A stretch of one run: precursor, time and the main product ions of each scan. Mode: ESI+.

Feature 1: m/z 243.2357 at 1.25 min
82.9464	51
85.1093	60
105.0364	67
109.1019	51
179.1431	42
195.1397	40
207.1377	100
225.1488	66
235.0906	46
237.0611	39

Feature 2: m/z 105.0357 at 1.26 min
90.0176	18
105.0349	100

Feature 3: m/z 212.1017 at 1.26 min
105.0352	56
133.0996	8
149.0621	100
150.0656	35
151.0650	7
163.0781	7
171.1045	7
183.1560	7
188.9692	7
193.1482	7

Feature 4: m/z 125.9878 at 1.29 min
84.9614	100
99.0029	35
102.9699	24
104.0904	24
125.9893	34

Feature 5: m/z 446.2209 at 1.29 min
130.1576	54
132.1022	99
132.1290	57
149.0622	100
183.2098	55
197.0240	56
234.0808	50
262.1158	46
399.0735	51
414.6862	54

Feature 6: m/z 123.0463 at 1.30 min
82.0274	91
100.0340	100
105.0700	100
106.8771	63
107.0642	58
123.0467	100

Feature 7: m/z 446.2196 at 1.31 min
86.1017	37
105.0559	36
130.0828	39
132.1024	62
133.1110	37
231.0573	45
233.0788	100
273.0241	36
319.1759	43
337.1016	48

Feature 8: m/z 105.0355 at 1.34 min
79.0183	22
101.9858	9
105.0351	100

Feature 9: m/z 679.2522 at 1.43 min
163.0816	4
164.0824	4
243.1003	4
337.1060	61
338.1118	11
365.1386	100
365.1901	5
366.1393	17
367.1344	5
629.9632	5

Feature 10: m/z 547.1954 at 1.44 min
208.1046	4
231.0665	4
233.0820	19
283.0168	4
305.6917	4
335.9614	4
337.1089	100
338.1090	30
340.1057	6
513.1937	4

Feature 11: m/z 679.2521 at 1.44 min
149.0633	7
304.0743	5
337.1056	100
338.1097	26
339.1162	7
341.2358	6
365.1384	97
365.1823	6
366.1408	41
366.1830	6

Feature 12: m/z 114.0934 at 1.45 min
96.0467	10
114.0939	100

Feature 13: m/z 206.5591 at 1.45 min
96.0915	44
105.0356	74
124.0844	40
125.9871	40
128.9607	53
171.1046	40
179.0046	42
182.0171	48
195.0507	100
204.0583	50

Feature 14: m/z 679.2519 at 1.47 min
145.0258	5
257.0810	4
337.1059	55
337.1468	8
338.1066	20
365.1384	100
365.2090	5
366.1426	35
421.5102	4
471.9443	4

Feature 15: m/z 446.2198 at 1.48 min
132.1036	100
149.0643	19
155.0858	20
233.0810	19
290.9500	18
333.1324	19
337.0969	18
385.1515	18
407.0547	30
420.9391	20

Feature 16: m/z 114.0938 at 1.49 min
91.8924	1
96.0817	6
114.0927	100

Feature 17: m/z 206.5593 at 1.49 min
97.9908	33
105.0338	100
149.0948	29
163.0145	31
165.0870	33
170.8498	38
179.0109	47
195.0562	49
197.0099	37
198.0744	39

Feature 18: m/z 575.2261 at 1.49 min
241.1544	25
261.1133	53
261.1447	30
263.1336	29
300.0114	29
337.1060	74
338.1181	38
365.1363	100
366.1383	31
418.0891	23

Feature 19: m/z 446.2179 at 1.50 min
86.0986	11
131.1254	12
132.1039	100
200.0713	13
217.0815	19
233.0819	11
315.0908	10
338.0228	11
365.1254	14
429.0817	10

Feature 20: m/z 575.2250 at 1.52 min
233.0815	12
260.1465	12
261.1100	20
261.1414	12
337.1063	51
338.1123	21
365.1356	100
366.1385	14
428.0734	14
528.8510	12

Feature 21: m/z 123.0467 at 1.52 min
79.0572	27
86.9566	31
88.0238	31
91.0293	25
97.0290	32
100.0360	34
102.0360	33
107.0682	25
111.0369	31
123.0477	100

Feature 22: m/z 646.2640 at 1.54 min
149.0618	100
150.0634	17
315.1230	36
315.1790	11
316.1299	17
317.1300	12
332.1490	43
333.1595	28
337.1072	41
360.6609	10

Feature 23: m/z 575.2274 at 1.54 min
233.0808	31
261.1118	20
265.1366	15
294.1357	14
337.1088	65
339.1201	16
365.1389	100
366.1389	15
407.1108	13
442.9612	14

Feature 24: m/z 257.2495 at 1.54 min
79.0572	50
133.0926	45
163.0043	49
163.0787	100
164.0873	63
204.0610	69
223.1789	51
238.1664	60
239.1594	65
257.2464	80

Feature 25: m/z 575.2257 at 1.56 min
158.9140	12
227.1671	12
261.1127	22
313.9524	13
337.1064	37
338.1094	20
348.0219	13
365.1365	100
366.1369	25
513.1082	13

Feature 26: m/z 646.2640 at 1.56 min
105.0315	19
149.0614	100
150.0643	30
315.1231	71
332.1469	22
333.1534	30
335.2112	20
337.1086	48
355.1707	18
365.1317	17

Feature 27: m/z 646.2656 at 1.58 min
149.0622	100
150.0658	16
191.0737	10
261.0743	12
315.1253	75
316.1256	29
317.1318	14
332.1532	27
337.0408	11
337.1075	32

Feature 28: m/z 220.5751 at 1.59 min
97.1035	37
105.0344	100
141.1338	33
143.0935	36
179.0021	32
181.0798	31
199.0774	34
214.9330	39
215.0292	37
219.0587	43

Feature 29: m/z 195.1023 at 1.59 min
105.0338	89
106.0404	59
109.9611	53
134.1152	38
140.9992	47
142.1534	13
171.0761	67
172.9898	58
173.9847	54
195.0999	100

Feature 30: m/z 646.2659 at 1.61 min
105.0345	10
149.0611	100
150.0639	32
151.0698	8
281.1039	9
315.1251	54
316.1273	13
332.1510	15
337.1096	28
633.0898	9

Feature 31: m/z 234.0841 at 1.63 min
101.0625	20
105.0344	25
159.0693	21
195.1061	18
196.9903	26
209.0690	25
210.1396	21
217.1122	19
221.0813	28
234.0848	100

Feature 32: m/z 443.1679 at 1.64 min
86.1005	39
132.1025	66
135.1252	37
163.0728	40
233.0798	100
253.0049	30
261.1221	39
399.1128	31
407.0682	32
427.0992	34

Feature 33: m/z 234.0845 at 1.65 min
83.0893	54
105.0366	54
153.0895	49
161.0282	52
187.1044	50
193.0816	48
216.1670	47
217.1062	62
225.0296	47
234.0855	100

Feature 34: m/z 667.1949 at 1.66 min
265.0781	18
353.0811	100
379.9725	19
415.0257	16
467.9580	17
494.0741	17
515.0814	16
532.9315	18
609.3336	17
615.7341	20

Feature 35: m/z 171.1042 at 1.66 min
95.0555	49
125.9891	34
127.0781	30
134.9426	45
140.0281	51
141.0579	36
143.9982	33
153.0895	52
159.0366	70
171.1057	100

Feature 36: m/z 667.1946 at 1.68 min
149.0633	28
305.1080	26
330.9593	29
335.1456	27
353.0785	100
365.1465	30
368.2392	26
386.9483	23
411.4945	24
558.6436	24

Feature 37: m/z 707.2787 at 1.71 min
267.0662	19
337.0991	15
363.1154	14
365.1343	100
366.1425	24
367.1454	13
394.0898	17
408.1065	15
416.9928	19
503.7987	17

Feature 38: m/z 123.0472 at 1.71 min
91.0275	100
93.0451	66
104.0134	64
105.0743	82
105.0947	81

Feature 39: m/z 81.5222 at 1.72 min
79.0184	100
79.1138	75

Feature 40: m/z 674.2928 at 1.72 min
149.0630	46
163.0754	100
219.0409	26
315.1228	50
332.0994	23
333.2088	22
337.1113	44
343.1570	74
365.1395	43
476.2771	23

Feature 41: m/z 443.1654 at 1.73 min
130.0873	57
132.1050	75
132.1312	58
141.9993	63
149.0617	100
197.0574	58
233.0818	91
283.0435	58
361.2616	57
391.0098	56

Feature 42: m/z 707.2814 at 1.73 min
289.9779	22
337.1099	21
365.1365	100
366.1411	31
366.2051	21
367.1407	20
407.0629	21
453.1775	18
538.3608	20
540.9375	19

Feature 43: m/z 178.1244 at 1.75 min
80.0004	36
91.0560	49
114.9716	49
119.0515	54
122.0294	36
133.0996	50
147.0510	57
152.0512	35
158.9642	40
178.1267	100

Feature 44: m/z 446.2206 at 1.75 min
86.0600	25
129.0804	25
132.1050	100
149.0620	48
233.0793	22
259.0323	26
261.1160	33
364.0251	21
387.3318	23
444.0878	22

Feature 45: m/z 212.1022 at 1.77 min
81.9231	6
105.0346	23
106.0362	9
109.0644	7
149.0624	100
149.1095	7
150.0648	31
151.0601	8
193.1261	9
195.1264	7

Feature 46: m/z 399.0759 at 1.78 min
132.1107	31
143.0720	33
149.0622	100
163.0756	37
179.0001	73
249.0653	30
265.1660	34
335.0948	30
337.0990	44
399.0720	63

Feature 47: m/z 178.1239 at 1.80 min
90.9705	16
105.0763	36
119.0537	51
133.0674	39
147.0581	39
149.0414	15
151.0941	25
162.1249	25
178.1266	100

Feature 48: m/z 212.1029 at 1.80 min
85.1037	8
105.0344	57
106.0361	8
144.0150	9
149.0612	100
150.0656	25
153.0884	8
161.9984	9
169.1263	8
195.1228	9

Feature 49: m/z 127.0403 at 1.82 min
84.0780	53
84.9615	100
98.0577	26
108.0495	59
108.9896	32
109.0643	57
109.1079	63
111.9542	15
121.9150	24
127.0430	89

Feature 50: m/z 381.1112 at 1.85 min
130.1281	81
171.0109	72
173.0000	97
219.1115	80
230.0793	64
257.1512	78
311.1927	64
357.2001	80
357.7563	100
365.3192	71

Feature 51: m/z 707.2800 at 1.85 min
83.0369	23
233.0892	32
234.0795	26
303.0870	30
337.1116	25
354.9645	25
365.1347	100
366.1355	26
459.1337	29
484.4938	25

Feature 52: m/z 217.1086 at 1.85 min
105.0347	100
111.0810	28
135.0790	31
143.9435	33
183.0133	37
192.1493	27
195.0475	79
196.0513	42
197.0150	53
207.0592	38

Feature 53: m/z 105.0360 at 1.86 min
79.0591	22
105.0371	100

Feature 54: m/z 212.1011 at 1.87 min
93.0757	12
95.0877	15
105.0368	73
106.0398	12
127.0805	12
149.0622	100
150.0668	24
163.0375	13
195.1090	12
212.1020	12

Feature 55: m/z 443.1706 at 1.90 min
128.0707	35
130.1645	37
149.0562	33
233.0823	100
233.1320	46
234.0797	35
325.1667	35
337.1139	34
368.3387	36
407.0593	31

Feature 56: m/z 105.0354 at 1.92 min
81.0153	36
90.0195	40
105.0352	100

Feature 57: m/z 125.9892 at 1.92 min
83.0569	36
84.9611	100
85.9900	16
106.9450	49
107.0890	44
108.0472	39
125.9894	47

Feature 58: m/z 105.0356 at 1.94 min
104.0458	41
105.0071	24
105.0359	100
105.0703	28

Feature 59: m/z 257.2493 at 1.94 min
105.0349	69
117.0914	51
150.1380	46
163.0781	100
188.1203	46
221.1200	51
238.2280	43
239.1373	72
253.1792	58
257.2516	96

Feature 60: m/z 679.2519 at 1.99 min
164.0822	4
288.1528	3
318.9877	3
337.1062	50
337.1492	4
338.1081	14
365.1385	100
365.1996	4
366.1404	11
367.1467	3

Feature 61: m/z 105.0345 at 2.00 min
75.0823	24
88.0257	21
105.0367	100

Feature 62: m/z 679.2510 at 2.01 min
164.0796	2
287.0739	2
337.1061	52
338.1116	7
339.1206	2
341.0518	2
365.1380	100
366.1408	22
367.1450	6
405.0237	2

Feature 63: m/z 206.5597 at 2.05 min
105.0363	100
118.0719	34
125.9892	32
160.9904	27
177.0921	26
182.1216	35
184.9681	27
185.0816	30
189.0947	34
195.0490	46

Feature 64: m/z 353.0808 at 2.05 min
105.0355	51
111.1250	46
179.0364	49
191.1091	58
228.9138	60
303.1838	43
351.1323	44
351.1724	48
351.2068	44
353.0798	100

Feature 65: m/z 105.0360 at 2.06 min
104.9968	6
105.0348	100
105.0738	33

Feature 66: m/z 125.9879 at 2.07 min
84.9614	87
108.0454	62
108.9896	75
124.0577	100
125.9889	53

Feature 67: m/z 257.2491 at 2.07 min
95.0517	44
105.0375	45
126.1075	55
163.0775	66
164.0822	42
215.0347	42
239.1306	64
239.1529	70
242.1525	48
257.2466	100

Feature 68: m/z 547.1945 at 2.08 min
233.0809	12
234.0845	6
337.1071	100
338.1104	19
338.1725	3
339.1152	4
340.1163	4
372.0939	3
407.0539	5
435.1059	4

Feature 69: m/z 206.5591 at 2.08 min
99.0424	36
99.0641	37
105.0364	100
121.1087	33
132.1037	42
147.0797	36
160.9942	48
161.9958	36
179.0026	33
190.0909	40

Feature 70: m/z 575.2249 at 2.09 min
233.0766	19
261.1130	43
295.0670	21
337.1077	81
338.1208	61
365.0265	20
365.1375	100
366.1399	30
407.0746	19
461.0180	20

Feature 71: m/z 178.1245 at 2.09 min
115.0567	34
119.0526	37
136.0811	45
142.0987	32
143.0504	46
146.9616	37
150.0136	37
159.0066	30
164.9898	44
178.1233	100

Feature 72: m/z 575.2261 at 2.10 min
232.9282	22
261.1157	79
280.9403	22
321.1319	22
337.1065	100
365.1383	83
365.1770	23
366.1425	80
369.1970	25
540.1613	23

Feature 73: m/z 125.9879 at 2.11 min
84.9588	67
93.0124	100
102.9678	82
107.0620	47

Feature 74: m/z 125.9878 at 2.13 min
80.0590	80
84.9611	70
85.0689	76
97.0525	64
107.0868	44
108.9980	100
110.0735	73
125.9893	44

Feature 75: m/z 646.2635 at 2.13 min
149.0616	100
150.0650	10
315.1266	43
315.2073	11
316.1304	21
332.1485	20
337.1101	47
338.1033	11
403.8528	10
473.9763	11

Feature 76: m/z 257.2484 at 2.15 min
149.1361	50
163.0761	51
195.1396	49
215.0232	49
234.0645	54
238.2290	51
239.1481	57
240.1678	84
242.1403	52
257.2509	100

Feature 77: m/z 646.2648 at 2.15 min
149.0625	100
150.0629	14
274.9951	7
315.1236	63
315.1792	10
316.1318	11
332.1483	17
332.2299	7
337.1063	46
338.1096	7

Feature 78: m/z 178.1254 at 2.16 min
97.9909	30
107.0498	36
117.9813	33
119.0510	80
124.0911	36
125.0962	44
135.9515	39
150.0308	39
156.0106	31
178.1248	100

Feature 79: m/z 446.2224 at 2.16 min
130.0896	23
131.1619	21
131.9713	22
132.1029	100
149.0648	23
233.0802	17
237.1155	17
260.0891	23
369.1018	19
444.3306	19

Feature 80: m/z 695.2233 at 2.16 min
249.0527	23
261.1143	22
321.0716	29
338.1107	25
353.0798	24
381.1111	100
436.2141	29
447.5376	28
527.0108	23
593.5402	28

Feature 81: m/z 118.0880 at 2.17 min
84.0854	6
84.9900	12
90.9478	18
118.0892	100

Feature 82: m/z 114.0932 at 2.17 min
96.0836	24
114.0931	100

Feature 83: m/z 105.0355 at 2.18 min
95.0556	11
101.0246	41
105.0361	100

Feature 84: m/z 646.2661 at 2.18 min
149.0026	11
149.0625	100
149.0966	11
315.1258	47
316.1235	15
317.1313	11
332.1528	15
336.9931	12
337.1056	52
443.0409	11

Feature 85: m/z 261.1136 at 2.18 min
174.9981	41
215.0115	46
219.9420	38
221.0282	22
225.1670	45
227.1250	24
228.0936	34
233.0771	34
243.1557	31
261.1159	100

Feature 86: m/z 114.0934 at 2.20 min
108.8486	1
114.0935	100

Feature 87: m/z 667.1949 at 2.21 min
160.9981	16
279.9318	15
308.9672	14
353.0811	100
354.0836	31
354.1822	13
355.0822	17
365.1445	13
457.1086	13
511.6140	13

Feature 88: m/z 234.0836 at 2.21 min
103.0788	59
131.9781	70
133.8527	53
135.1183	56
160.1366	53
176.9176	89
179.0019	73
194.9840	64
221.0371	43
234.0837	100

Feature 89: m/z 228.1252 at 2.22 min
105.0390	92
134.1060	36
146.9667	34
147.0824	32
149.0635	100
150.0664	55
185.0522	34
191.1451	33
193.1262	29
211.0972	59

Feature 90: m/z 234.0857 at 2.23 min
100.9867	42
105.0377	43
112.0869	31
159.1171	27
173.0133	50
199.0942	36
201.1442	43
217.0969	33
224.0560	28
234.0845	100

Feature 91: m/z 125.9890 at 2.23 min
84.9625	69
97.0781	19
99.0860	100
125.9871	65

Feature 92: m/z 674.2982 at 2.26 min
149.0878	21
163.0766	100
315.1227	26
316.1279	21
332.1507	26
337.1105	30
343.1539	81
344.1648	38
365.1332	27
564.9297	24

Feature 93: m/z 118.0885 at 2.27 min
78.9849	18
101.0647	26
118.0901	100

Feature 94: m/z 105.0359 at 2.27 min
104.8952	33
105.0361	100
105.0703	30

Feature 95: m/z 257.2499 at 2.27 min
91.0541	29
114.0973	27
124.1244	29
149.0974	25
157.1251	32
163.0782	30
204.1039	34
235.0816	31
238.7746	26
257.2467	100

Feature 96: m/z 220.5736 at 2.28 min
98.9872	94
105.0337	78
152.0415	92
158.9894	62
179.0048	64
209.0637	75
210.9014	64
215.0293	71
216.0682	67
218.0773	100

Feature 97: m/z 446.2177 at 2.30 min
86.1005	56
132.1054	100
133.1097	43
179.0816	44
181.0181	43
234.0796	74
235.1003	54
255.1025	46
337.1025	42
373.1532	52

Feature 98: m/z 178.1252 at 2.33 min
97.0055	12
119.0525	31
128.9471	18
132.9986	17
142.0940	14
158.9641	12
159.9732	12
161.0586	15
176.0699	18
178.1229	100

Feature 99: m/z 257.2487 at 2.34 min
89.0620	38
95.0499	43
105.0381	55
153.0898	44
155.1478	42
163.0790	81
221.0757	40
239.1528	52
241.1485	38
257.2461	100

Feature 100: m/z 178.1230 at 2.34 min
99.0801	39
109.1060	37
112.9557	28
119.0525	30
128.9517	36
135.9469	31
141.0889	31
158.9642	27
161.1016	39
178.1254	100

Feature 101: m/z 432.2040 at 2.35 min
116.1104	51
118.0899	80
119.0916	47
121.0716	44
181.0878	45
207.0565	41
223.0930	41
233.0776	100
309.1352	41
365.1296	40

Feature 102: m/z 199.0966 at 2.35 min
99.0465	50
105.0336	100
106.0362	48
109.0686	37
153.1291	54
165.0079	55
170.1362	49
176.9759	49
195.0508	37
197.0129	39

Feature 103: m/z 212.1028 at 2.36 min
95.1139	9
105.0361	45
106.0404	8
149.0625	100
150.0652	14
161.0638	9
175.0798	10
186.9988	9
189.0212	10
193.1262	10

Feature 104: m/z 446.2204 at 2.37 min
130.1600	43
132.1042	100
135.1254	39
149.0634	36
215.0350	44
233.0820	36
234.0829	45
399.2445	54
403.1783	38
427.1039	46

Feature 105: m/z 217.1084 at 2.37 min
105.0351	100
160.9881	44
173.0839	40
179.0047	48
195.0538	53
195.9347	38
197.0129	97
199.0690	37
199.1026	48
207.0680	40

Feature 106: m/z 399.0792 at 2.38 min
149.0620	44
160.9888	71
219.2088	40
249.0434	40
308.0842	41
331.2092	52
337.1103	67
337.1394	53
361.1901	42
399.0751	100

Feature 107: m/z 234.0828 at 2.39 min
84.9590	51
85.0635	47
101.0607	51
105.0348	100
105.0499	68
106.0404	35
110.9451	59
160.9882	55
164.9799	41
216.0945	36

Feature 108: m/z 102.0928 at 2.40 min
79.0183	97
80.0235	54
82.0257	36
84.9627	40
88.0263	100
102.0911	42

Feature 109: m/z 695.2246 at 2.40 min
337.1038	77
345.0471	41
354.0911	83
374.0797	41
381.1142	100
412.1121	45
509.1897	41
561.1937	40
567.2184	47
573.0992	44

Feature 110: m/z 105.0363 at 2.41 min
86.9530	9
88.0315	21
97.0311	23
99.1059	21
105.0346	100

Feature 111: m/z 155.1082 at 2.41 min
83.0859	14
85.0341	53
88.0259	65
109.0998	40
111.0456	49
137.0454	53
138.0269	46
147.1765	37
155.1108	100

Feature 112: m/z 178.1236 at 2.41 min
105.0764	27
107.0828	21
125.0052	25
128.9496	17
128.9902	18
137.0617	26
143.1078	17
154.0974	20
160.0866	15
178.1254	100

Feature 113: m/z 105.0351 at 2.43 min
81.5242	34
83.6467	4
92.5358	21
95.0577	33
105.0370	100

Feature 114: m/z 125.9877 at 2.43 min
84.9670	100
85.9550	29
91.0275	96
93.0355	61
102.9740	84
106.9944	70
108.0497	62
115.0249	96

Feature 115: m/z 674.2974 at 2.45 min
105.0344	60
149.0663	55
163.0762	100
164.0835	43
315.1252	55
337.1053	46
343.1578	71
344.2168	44
360.1860	39
363.0891	35

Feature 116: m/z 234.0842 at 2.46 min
91.8696	26
109.1164	32
158.0583	35
169.0697	4
203.9250	33
205.0392	32
210.9620	31
217.0364	16
217.1037	24
234.0836	100

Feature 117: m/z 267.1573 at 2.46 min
105.0479	51
121.0695	56
121.1001	59
123.0857	55
185.1441	50
209.1269	49
223.1435	62
249.1519	56
259.0964	53
267.1553	100

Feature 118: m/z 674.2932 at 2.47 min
149.0605	24
163.0787	100
315.1206	21
332.1504	18
337.1050	20
338.1146	17
343.1558	26
353.1135	15
365.1385	17
407.0538	24

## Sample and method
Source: Homo sapiens
MS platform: maXis
Preparation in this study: Swab samples, reversed-phase C18 column, positive ion mode LC-MS on a maXis qTOF instrument.
Run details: method: C18 column, positive mode, maXis; material: swab, eye
Data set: Surferbiome Morocco
Repository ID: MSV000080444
